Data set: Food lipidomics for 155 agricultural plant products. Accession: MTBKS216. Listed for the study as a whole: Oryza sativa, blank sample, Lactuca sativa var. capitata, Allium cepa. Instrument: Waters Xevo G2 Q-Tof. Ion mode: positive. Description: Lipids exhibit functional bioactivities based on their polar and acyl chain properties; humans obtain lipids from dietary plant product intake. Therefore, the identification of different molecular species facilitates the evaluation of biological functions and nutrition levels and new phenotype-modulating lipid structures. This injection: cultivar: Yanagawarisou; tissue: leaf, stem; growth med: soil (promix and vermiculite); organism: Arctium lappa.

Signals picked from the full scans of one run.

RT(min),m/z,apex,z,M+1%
8.31,688.476,4.4e2,-,-
8.31,824.768,3.0e2,-,-
8.31,746.656,9.2e2,-,-
8.31,190.955,7.6e2,-,-
8.31,1064.909,6.5e2,1,86
8.31,745.601,4.5e2,-,-
8.32,902.825,5.0e2,-,-
8.32,941.828,3.7e2,1,70
8.32,784.576,3.4e2,-,-
8.32,207.157,3.0e2,-,-
8.32,796.737,1.4e3,-,-
8.32,147.933,9.7e2,-,-
8.32,874.786,6.1e2,-,-
8.32,901.807,6.0e2,-,-
8.32,1064.887,5.5e2,-,-
8.32,926.807,3.7e2,-,-
8.32,690.509,1.2e3,-,-
8.32,758.562,9.9e2,-,-
8.32,673.640,5.6e2,-,-
8.32,716.522,4.8e2,1,34
8.32,538.449,4.1e2,-,-
8.32,597.488,4.0e2,-,-
8.32,823.765,3.8e2,-,-
8.32,1066.898,3.6e2,-,-
8.32,129.102,3.6e2,-,-
8.32,338.345,3.3e2,-,-
8.32,679.613,3.0e2,-,-
8.33,861.768,4.8e2,-,-
8.33,662.589,3.4e2,-,-
8.33,672.650,3.3e2,-,-
8.33,913.776,2.9e2,-,-
8.33,714.521,8.0e2,-,-
8.33,538.433,3.5e2,-,-
8.33,952.880,3.2e2,-,-
8.33,783.592,3.1e2,-,-
8.33,902.850,3.1e2,-,-
8.34,837.781,3.2e2,-,-
8.34,759.584,2.9e2,1,76
8.34,939.805,1.0e3,-,-
8.34,535.433,3.6e2,-,-
8.34,860.767,3.5e2,-,-
8.34,810.757,2.8e2,-,-
8.35,925.826,5.0e2,-,-
8.35,688.499,4.6e2,-,-
8.35,139.122,4.1e2,-,-
8.35,392.275,3.7e2,-,-
8.35,747.679,3.0e2,-,-
8.35,782.591,2.9e2,-,-
8.35,873.617,2.9e2,-,-
8.35,706.639,6.9e2,-,-
8.35,759.565,4.4e2,-,-
8.35,691.488,4.3e2,-,-
8.35,745.645,3.4e2,-,-
8.35,241.204,3.3e2,-,-
8.35,953.867,3.2e2,-,-
8.35,151.127,3.0e2,-,-
8.35,712.489,8.0e2,-,-
8.35,1050.927,4.9e2,-,-
8.35,941.837,3.7e2,-,-
8.36,672.638,7.4e2,-,-
8.36,758.576,7.0e2,-,-
8.36,149.026,6.8e2,-,-
8.36,926.823,6.0e2,-,-
8.36,904.756,5.5e2,-,-
8.36,893.520,4.6e2,-,-
8.36,697.485,3.1e2,-,-
8.36,705.632,1.3e3,-,-
8.36,1036.880,4.9e2,-,-
8.36,889.546,3.5e2,2,99
8.37,147.929,1.1e3,-,-
8.37,149.021,7.4e2,-,-
8.37,782.539,4.7e2,-,-
8.37,535.426,3.9e2,-,-
8.37,128.108,3.9e2,-,-
8.37,902.835,3.4e2,-,-
8.37,708.667,3.3e2,-,-
8.37,864.799,2.8e2,-,-
8.37,606.618,8.0e2,-,-
8.37,823.766,6.3e2,-,-
8.37,924.807,5.9e2,1,79
8.37,207.163,5.5e2,-,-
8.37,782.574,4.7e2,-,-
8.37,796.736,3.1e2,-,-
8.38,823.755,1.4e3,-,-
8.38,690.504,1.0e3,-,-
8.38,714.487,5.6e2,-,-
8.38,1037.888,3.5e2,-,-
8.38,954.867,3.3e2,-,-
8.38,925.797,6.0e2,-,-
8.38,1065.896,5.6e2,-,-
8.38,860.779,5.5e2,-,-
8.38,767.643,3.7e2,-,-
8.38,589.588,3.0e2,-,-
8.38,171.147,2.9e2,-,-
8.38,338.339,2.9e2,-,-
8.39,893.539,1.1e3,-,-
8.39,705.639,9.7e2,-,-
8.39,940.812,9.1e2,-,-
8.39,695.453,5.2e2,-,-
8.39,167.033,4.4e2,-,-
